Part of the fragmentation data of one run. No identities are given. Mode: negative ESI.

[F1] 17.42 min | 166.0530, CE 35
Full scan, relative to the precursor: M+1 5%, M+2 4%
(68.9943 6)
(79.9558 33)
(80.9636 3)
(122.9661 1)
(166.0529 100)

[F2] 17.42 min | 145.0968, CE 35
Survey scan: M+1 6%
(56.9944 15)
(60.9916 2)
(74.0232 3)
(83.0487 1)
(84.0438 1)
(99.0406 1)
(99.0914 1)
(100.9840 2)
(101.0593 2)
(101.0704 6)
(102.0545 7)
(127.0498 3)
(128.0339 5)
(145.0968 100)

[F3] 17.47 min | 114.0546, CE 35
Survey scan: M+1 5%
(68.9942 4)
(71.0123 11)
(71.0487 3)
(87.0547 2)
(97.9299 4)
(97.9363 1)
(114.0546 100)

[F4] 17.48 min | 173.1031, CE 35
(90.9699 36)
(111.0799 3)
(131.0811 100)
(132.0844 4)
(154.9459 30)
(154.9585 41)
(155.9582 2)
(156.0763 4)
(173.1036 7)

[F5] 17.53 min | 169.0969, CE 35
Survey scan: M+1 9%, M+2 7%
(68.0123 4)
(71.0123 8)
(81.9509 2)
(142.1231 3)
(169.0968 100)

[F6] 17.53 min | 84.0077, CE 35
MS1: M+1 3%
(51.9081 75)
(52.0283 74)
(57.0332 92)
(58.9955 84)
(60.9436 100)
(61.9639 76)
(62.9358 75)
(62.9888 79)
(63.9946 85)
(77.9463 93)
(84.0076 88)

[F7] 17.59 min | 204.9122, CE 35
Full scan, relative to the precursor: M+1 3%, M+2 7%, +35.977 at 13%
(56.9944 87)
(59.9839 20)
(72.9684 10)
(78.9447 4)
(99.0414 4)
(114.9637 9)
(204.9125 100)

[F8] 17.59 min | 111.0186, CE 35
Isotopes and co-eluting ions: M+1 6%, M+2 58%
(56.9860 10)
(78.9575 12)
(111.0185 100)

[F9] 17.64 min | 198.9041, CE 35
(58.9924 23)
(60.9917 66)
(68.9943 25)
(72.9683 5)
(128.9954 100)
(130.9910 4)
(135.0435 6)
(146.9865 15)
(154.9143 11)
(154.9583 5)
(158.9855 3)
(172.9245 8)
(176.1617 3)

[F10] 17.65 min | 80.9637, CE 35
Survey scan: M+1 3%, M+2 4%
(80.9154 2)
(80.9637 100)
(81.0444 3)

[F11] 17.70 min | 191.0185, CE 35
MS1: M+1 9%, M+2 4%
(78.9576 36)
(85.0279 26)
(87.0073 45)
(111.0073 100)
(191.0196 6)

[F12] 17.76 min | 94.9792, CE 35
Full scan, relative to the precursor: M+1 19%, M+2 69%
(76.9685 63)
(77.9680 1)
(94.9792 100)

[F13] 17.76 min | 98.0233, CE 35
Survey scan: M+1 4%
(68.9943 3)
(69.9637 1)
(70.0284 4)
(98.0232 100)

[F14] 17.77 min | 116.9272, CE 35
(60.9917 48)
(72.0077 1)
(72.9682 19)
(73.0280 6)
(74.0234 1)
(99.9243 14)
(116.9271 100)

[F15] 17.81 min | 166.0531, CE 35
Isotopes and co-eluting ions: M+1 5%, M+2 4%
(68.9943 5)
(79.9558 33)
(80.9637 3)
(122.9661 1)
(140.9767 1)
(166.0530 100)

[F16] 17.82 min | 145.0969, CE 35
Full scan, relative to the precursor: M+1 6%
(56.9944 17)
(60.9917 2)
(74.0231 3)
(78.9573 1)
(83.0488 1)
(84.0440 1)
(99.0411 1)
(100.9839 4)
(101.0593 1)
(101.0704 7)
(102.0545 8)
(127.0499 2)
(128.0338 7)
(145.0968 100)

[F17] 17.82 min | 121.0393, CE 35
(51.0347 2)
(66.0341 3)
(79.9557 3)
(93.0329 4)
(94.0282 7)
(94.9672 3)
(94.9916 100)
(121.0390 19)

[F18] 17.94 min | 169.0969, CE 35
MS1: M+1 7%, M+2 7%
(71.0124 6)
(169.0969 100)

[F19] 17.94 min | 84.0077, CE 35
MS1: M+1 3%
(77.6961 78)
(80.8753 97)
(80.8810 69)
(84.0076 100)

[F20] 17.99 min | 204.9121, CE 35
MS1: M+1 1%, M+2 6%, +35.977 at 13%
(54.9142 3)
(56.9944 77)
(59.9838 17)
(72.9683 11)
(91.9705 3)
(99.0416 4)
(114.9636 8)
(120.9713 8)
(160.9083 4)
(185.7852 4)
(204.9123 100)

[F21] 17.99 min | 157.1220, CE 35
(56.9943 3)
(60.9916 5)
(74.9923 49)
(75.9929 5)
(77.9148 3)
(78.9575 8)
(85.0208 2)
(88.9848 3)
(90.9699 61)
(113.0593 16)
(116.9275 3)
(133.8779 3)
(139.9099 3)
(157.1220 100)

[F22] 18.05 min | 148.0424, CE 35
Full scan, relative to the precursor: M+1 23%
(55.8155 81)
(59.5931 71)
(71.1652 77)
(74.9924 100)
(89.1499 87)
(133.3876 84)

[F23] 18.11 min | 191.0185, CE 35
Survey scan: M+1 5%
(77.9979 4)
(78.9576 28)
(85.0278 26)
(87.0072 38)
(99.9696 6)
(111.0074 100)
(121.0761 4)
(129.0177 7)
(158.1616 5)
(191.0177 7)

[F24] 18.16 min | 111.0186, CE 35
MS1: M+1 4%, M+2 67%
(50.2749 8)
(64.9705 10)
(73.3689 11)
(78.9578 13)
(93.4356 10)
(111.0185 100)

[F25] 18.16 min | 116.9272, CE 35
(60.9917 34)
(72.0077 1)
(72.9683 14)
(73.0280 6)
(74.0232 1)
(99.9243 16)
(100.9242 1)
(116.9271 100)

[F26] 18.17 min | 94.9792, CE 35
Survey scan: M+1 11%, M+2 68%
(76.9686 59)
(94.9792 100)

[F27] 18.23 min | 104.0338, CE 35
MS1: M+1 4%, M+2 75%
(58.0366 12)
(60.0077 93)
(72.0076 78)
(74.0232 100)
(104.0340 76)

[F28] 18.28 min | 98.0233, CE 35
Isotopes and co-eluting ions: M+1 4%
(60.9918 1)
(67.0733 1)
(68.9942 4)
(70.0285 5)
(98.0233 100)

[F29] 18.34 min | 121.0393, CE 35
(79.9559 4)
(93.0331 4)
(94.0283 6)
(94.9915 100)
(107.9082 2)
(118.1168 2)
(121.0391 14)

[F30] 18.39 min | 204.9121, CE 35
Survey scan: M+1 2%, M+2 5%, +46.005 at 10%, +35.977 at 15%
(53.0242 3)
(56.9944 80)
(59.9841 14)
(69.9132 4)
(72.9646 4)
(72.9684 9)
(88.0676 4)
(111.0475 4)
(114.9633 8)
(119.0984 4)
(120.9714 12)
(204.9124 100)

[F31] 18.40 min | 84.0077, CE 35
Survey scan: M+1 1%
(51.4532 94)
(53.3979 80)
(54.4994 96)
(82.1671 100)

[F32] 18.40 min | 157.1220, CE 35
(56.9942 6)
(60.9916 6)
(74.9924 48)
(75.9932 7)
(78.9575 10)
(90.9699 100)
(113.0595 19)
(115.0541 3)
(116.9272 5)
(128.8446 3)
(157.1220 100)

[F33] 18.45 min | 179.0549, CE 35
(65.0729 13)
(85.0279 15)
(87.0072 64)
(90.9221 47)
(94.9913 100)
(108.9328 88)
(156.9194 42)
(161.0443 40)
(179.0554 82)

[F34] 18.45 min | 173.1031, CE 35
(90.9699 34)
(94.9790 4)
(111.0799 4)
(127.1119 2)
(131.0811 76)
(132.0846 3)
(154.9459 33)
(154.9585 100)
(155.9461 3)
(155.9570 8)
(156.0763 4)
(173.1032 4)

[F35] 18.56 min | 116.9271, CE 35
(60.9917 18)
(72.0077 1)
(72.9683 8)
(73.0280 4)
(74.0232 1)
(99.9243 17)
(100.9243 1)
(116.9271 100)

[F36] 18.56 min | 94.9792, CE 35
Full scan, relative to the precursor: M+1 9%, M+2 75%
(76.9686 62)
(94.9792 100)

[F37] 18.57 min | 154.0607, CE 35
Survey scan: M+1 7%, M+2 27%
(67.0287 4)
(72.0079 5)
(81.0442 4)
(86.9773 4)
(93.0443 38)
(108.0555 4)
(110.0599 4)
(110.0709 21)
(112.0391 3)
(136.0507 4)
(137.0338 29)
(154.0609 100)

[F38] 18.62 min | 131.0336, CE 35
(68.9943 24)
(71.0124 27)
(75.9079 14)
(88.0388 100)
(103.0208 17)
(115.0022 76)

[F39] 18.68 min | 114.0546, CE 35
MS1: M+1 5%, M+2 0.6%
(59.0122 1)
(66.0335 2)
(68.9942 3)
(71.0124 13)
(71.0488 2)
(74.9924 2)
(96.0437 1)
(97.9300 5)
(114.0546 100)

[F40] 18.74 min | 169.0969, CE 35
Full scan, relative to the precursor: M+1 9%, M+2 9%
(53.0385 4)
(71.0123 6)
(94.9914 5)
(142.1223 10)
(169.0970 100)

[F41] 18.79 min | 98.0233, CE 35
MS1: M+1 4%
(60.9918 1)
(68.9943 3)
(70.0285 5)
(98.0233 100)

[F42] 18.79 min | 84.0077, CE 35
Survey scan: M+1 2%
(55.9423 81)
(57.9392 90)
(59.4803 99)
(70.4037 100)

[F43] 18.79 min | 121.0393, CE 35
(57.9696 2)
(79.9557 2)
(93.0329 4)
(94.0281 4)
(94.9916 100)
(106.1257 3)
(121.0390 9)

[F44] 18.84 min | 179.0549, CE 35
(85.0283 15)
(87.0073 52)
(90.9221 47)
(94.9916 100)
(97.9195 12)
(108.9325 81)
(109.9925 16)
(138.9098 17)
(156.9202 22)
(161.0447 35)
(179.0547 46)

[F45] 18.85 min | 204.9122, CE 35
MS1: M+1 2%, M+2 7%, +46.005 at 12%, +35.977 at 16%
(56.9944 77)
(58.9784 4)
(59.9838 11)
(60.9962 5)
(114.9635 13)
(120.9711 9)
(204.9121 100)

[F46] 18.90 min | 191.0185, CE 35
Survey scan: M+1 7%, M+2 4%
(57.0333 5)
(76.9853 4)
(78.9576 12)
(85.0279 28)
(87.0072 47)
(90.0130 4)
(90.9700 6)
(95.1276 4)
(111.0073 100)
(164.9384 12)

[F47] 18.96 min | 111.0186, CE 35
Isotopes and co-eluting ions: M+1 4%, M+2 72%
(69.0353 11)
(78.9575 18)
(84.8645 12)
(111.0186 100)

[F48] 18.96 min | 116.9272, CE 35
(60.9917 13)
(72.9683 5)
(73.0280 3)
(74.0232 1)
(99.9243 16)
(100.9243 1)
(116.9271 100)

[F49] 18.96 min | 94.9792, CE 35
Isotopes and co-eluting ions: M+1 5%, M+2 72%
(76.9685 62)
(94.9792 100)

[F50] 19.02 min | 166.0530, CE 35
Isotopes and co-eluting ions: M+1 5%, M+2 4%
(68.9943 5)
(79.9558 33)
(80.9637 3)
(122.9662 1)
(140.9765 1)
(166.0529 100)

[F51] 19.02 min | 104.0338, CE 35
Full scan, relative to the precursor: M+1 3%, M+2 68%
(60.0076 64)
(72.0076 90)
(74.0233 100)
(96.8959 10)
(104.0338 61)

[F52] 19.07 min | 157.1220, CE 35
(74.9923 32)
(75.9931 5)
(78.9575 9)
(90.9699 100)
(97.0641 2)
(113.0596 12)
(116.9270 7)
(157.1221 79)

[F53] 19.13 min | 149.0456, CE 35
(56.8998 35)
(60.9179 42)
(71.9598 34)
(73.9796 40)
(74.9923 98)
(77.9562 34)
(90.9323 44)
(113.9288 38)
(135.9011 40)
(143.9911 50)
(149.0457 100)

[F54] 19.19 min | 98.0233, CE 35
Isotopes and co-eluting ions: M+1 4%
(60.9917 1)
(68.9942 5)
(70.0284 5)
(98.0232 100)

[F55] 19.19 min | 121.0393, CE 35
(58.9630 2)
(66.0337 3)
(79.0289 3)
(79.9564 3)
(93.0330 3)
(94.0286 7)
(94.9916 100)
(121.0397 13)

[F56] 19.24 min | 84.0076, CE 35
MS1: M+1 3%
(51.2660 100)
(59.0409 86)
(63.1431 89)
(65.6737 97)

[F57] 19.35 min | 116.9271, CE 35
(60.9917 10)
(72.9683 4)
(73.0281 4)
(74.0233 1)
(99.9243 17)
(100.9246 1)
(116.9271 100)

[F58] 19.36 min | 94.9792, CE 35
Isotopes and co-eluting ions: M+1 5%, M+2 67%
(76.9685 60)
(77.9682 1)
(94.9792 100)

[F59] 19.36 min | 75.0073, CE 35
(65.0434 1)
(72.9916 4)
(75.0073 100)

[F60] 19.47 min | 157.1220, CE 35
(74.9923 26)
(75.9928 3)
(78.9576 12)
(88.0011 3)
(90.9699 100)
(90.9940 3)
(97.0642 3)
(113.0595 14)
(116.9269 6)
(157.1221 78)

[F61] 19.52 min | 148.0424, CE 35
(74.9922 100)
(91.9300 49)
(110.9318 41)
(113.1095 49)
(119.0482 40)

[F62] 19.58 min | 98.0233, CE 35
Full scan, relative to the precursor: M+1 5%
(50.9156 1)
(60.9916 3)
(68.9942 3)
(70.0284 4)
(98.0232 100)

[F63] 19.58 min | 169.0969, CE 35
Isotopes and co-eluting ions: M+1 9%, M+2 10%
(71.0123 7)
(94.9916 7)
(125.0954 4)
(142.1228 7)
(169.0968 100)

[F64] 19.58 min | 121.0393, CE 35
(93.0328 5)
(94.0282 3)
(94.9916 100)
(121.0391 9)

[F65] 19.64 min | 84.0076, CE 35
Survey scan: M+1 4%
(55.4787 98)
(59.2062 82)
(65.4294 92)
(71.4107 90)
(74.3672 98)
(75.5029 100)
(84.0085 83)

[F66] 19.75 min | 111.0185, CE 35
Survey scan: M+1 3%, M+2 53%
(56.4083 14)
(59.9848 12)
(66.6404 14)
(87.3781 17)
(101.8482 17)
(111.0186 100)

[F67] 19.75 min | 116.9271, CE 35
(60.9917 10)
(72.9683 4)
(73.0280 4)
(74.0233 1)
(99.9243 17)
(100.9245 1)
(116.9271 100)

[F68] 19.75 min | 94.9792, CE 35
(76.9686 62)
(94.9792 100)

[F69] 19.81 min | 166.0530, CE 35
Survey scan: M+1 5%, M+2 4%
(68.9943 4)
(79.9558 32)
(80.9637 3)
(122.9660 1)
(140.9767 1)
(166.0530 100)

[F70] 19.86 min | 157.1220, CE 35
(60.9915 2)
(74.9923 17)
(75.9931 3)
(78.9575 9)
(90.9699 100)
(91.0170 2)
(113.0594 13)
(113.0953 2)
(116.9271 5)
(131.0490 2)
(157.1221 73)

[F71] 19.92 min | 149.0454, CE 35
(74.9923 65)
(149.0456 100)

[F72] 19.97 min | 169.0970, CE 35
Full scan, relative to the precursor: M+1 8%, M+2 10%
(71.0124 4)
(94.9914 4)
(140.0691 4)
(142.1219 6)
(169.0968 100)

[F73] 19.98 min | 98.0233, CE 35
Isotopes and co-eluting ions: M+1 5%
(60.9916 2)
(63.0637 1)
(68.9943 3)
(70.0283 5)
(76.8713 1)
(98.0232 100)

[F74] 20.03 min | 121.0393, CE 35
(62.9532 2)
(79.9558 3)
(91.0287 2)
(93.0332 2)
(93.0450 2)
(94.0285 5)
(94.9915 100)
(121.0391 10)

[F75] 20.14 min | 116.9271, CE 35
(60.9917 8)
(72.9683 3)
(73.0281 4)
(74.0233 1)
(99.0070 1)
(99.9243 16)
(100.9245 1)
(116.9271 100)

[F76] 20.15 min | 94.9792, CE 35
(76.9685 65)
(94.9791 100)

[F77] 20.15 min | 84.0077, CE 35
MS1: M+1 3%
(52.5600 100)
(61.1794 95)
(77.6266 98)

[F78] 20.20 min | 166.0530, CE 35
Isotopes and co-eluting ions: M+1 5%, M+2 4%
(68.9943 4)
(79.9558 33)
(80.9637 3)
(122.9657 1)
(140.9768 1)
(166.0530 100)

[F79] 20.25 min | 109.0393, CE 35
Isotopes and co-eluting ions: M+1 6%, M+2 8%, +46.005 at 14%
(67.1693 57)
(68.0127 100)
(73.2480 58)
(91.2631 71)

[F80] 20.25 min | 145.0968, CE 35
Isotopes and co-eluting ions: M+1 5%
(56.9944 19)
(60.9914 2)
(74.0231 3)
(83.0489 3)
(84.0439 3)
(100.9841 4)
(101.0595 3)
(101.0705 9)
(102.0545 14)
(118.0395 1)
(127.0497 4)
(128.0338 9)
(145.0968 100)

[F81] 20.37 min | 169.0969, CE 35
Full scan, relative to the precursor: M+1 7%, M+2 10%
(61.0193 3)
(71.0124 6)
(82.0283 4)
(94.9916 8)
(99.9211 4)
(142.1224 6)
(169.0970 100)

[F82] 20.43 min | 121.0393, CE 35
(93.0333 3)
(94.0285 4)
(94.9916 100)
(121.0391 11)

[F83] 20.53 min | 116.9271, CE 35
(60.9917 7)
(72.0075 1)
(72.9682 3)
(73.0280 5)
(74.0232 1)
(99.9243 16)
(100.9247 1)
(116.9270 100)

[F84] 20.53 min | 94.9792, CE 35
(76.9686 62)
(77.9682 1)
(94.9792 100)

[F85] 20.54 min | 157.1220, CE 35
(74.9923 11)
(75.9933 2)
(78.9575 8)
(90.9699 100)
(113.0592 9)
(116.9270 5)
(130.0396 3)
(147.1437 2)
(157.1221 59)

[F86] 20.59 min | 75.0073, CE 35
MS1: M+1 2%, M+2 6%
(54.4748 1)
(59.4397 1)
(65.8209 1)
(72.9916 4)
(75.0073 100)

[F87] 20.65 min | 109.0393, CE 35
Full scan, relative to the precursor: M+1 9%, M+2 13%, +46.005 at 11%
(55.1166 81)
(64.0079 88)
(104.7077 100)

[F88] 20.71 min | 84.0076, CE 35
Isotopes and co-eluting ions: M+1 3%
(55.0830 95)
(58.1649 97)
(74.9474 100)

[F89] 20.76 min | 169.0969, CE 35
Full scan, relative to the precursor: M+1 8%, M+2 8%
(70.0989 3)
(71.0123 6)
(84.9689 3)
(94.9920 5)
(125.0961 5)
(142.1226 5)
(169.0969 100)

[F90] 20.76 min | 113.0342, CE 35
(57.0331 10)
(68.9943 100)
(85.0282 6)
(86.0232 8)
(113.0344 23)

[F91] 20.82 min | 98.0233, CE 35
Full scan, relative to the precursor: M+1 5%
(68.9945 2)
(70.0283 5)
(98.0232 100)

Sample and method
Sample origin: Saccharomyces cerevisiae
Acquired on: Thermo Q Exactive Orbitrap
Extract: 80% methanol
Material: yeast cells
Genotype: wild type
Medium: yeast Synthetic Complete Medium
Project: A pathogenic role for histone H3 copper reductase activity in a yeast model of Friedreich’s Ataxia
Accession: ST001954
